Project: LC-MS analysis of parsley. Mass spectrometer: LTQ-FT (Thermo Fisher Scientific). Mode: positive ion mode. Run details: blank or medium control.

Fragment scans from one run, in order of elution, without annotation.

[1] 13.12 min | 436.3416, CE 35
392.0027	999
419.3021	324
391.0110	287
395.9449	218
401.1910	117
433.0442	82
427.8741	79
428.8574	73
169.1676	67
255.1163	56
297.0906	50
185.1509	50
226.9641	50

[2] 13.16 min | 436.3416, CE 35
391.1618	999
390.3549	99
395.2865	60
418.3210	57
278.9511	35

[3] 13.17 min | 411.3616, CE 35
393.4863	999
271.2632	238
239.1176	164
299.3149	148
157.0784	118
217.0414	102
369.9105	95
275.1605	91
387.7291	87
163.0673	83
382.7118	77
123.1390	69
227.1241	62
337.4092	62
364.9907	52
281.0126	51
128.8534	48
177.0118	48
230.0574	44
173.1825	44
214.9459	44
249.0184	44
253.1391	40
219.0815	40
287.1278	40
233.0031	36
366.4049	36
395.0116	36

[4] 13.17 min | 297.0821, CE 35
281.0618	999
279.1951	107

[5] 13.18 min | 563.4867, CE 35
255.3114	999
355.0694	913
312.7833	857
502.7433	781
545.5018	780
527.5211	545
439.4302	519
369.6705	431
475.7964	385

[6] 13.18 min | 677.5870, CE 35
619.1583	999
658.6551	999
290.3602	843
503.5405	842
614.3522	765

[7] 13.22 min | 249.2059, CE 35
173.0026	999
114.9440	350
231.1063	337
116.9855	145
208.0368	79
100.9492	76
175.0912	68
202.9320	65
193.0695	62
220.9087	44
134.9700	31

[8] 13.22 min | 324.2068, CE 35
268.1517	999
269.2700	417
212.1063	44

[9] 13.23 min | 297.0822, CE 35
281.1531	999
279.3350	62
278.6998	33

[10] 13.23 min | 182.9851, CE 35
141.8282	999
164.9966	32

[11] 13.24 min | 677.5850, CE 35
659.0034	999
568.9127	804
668.0372	690
427.1758	402

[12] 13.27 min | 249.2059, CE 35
173.0441	999
114.8936	415
231.0901	224
117.0134	102
135.0979	53
205.0704	51
175.0512	45
95.0147	33
221.0845	32
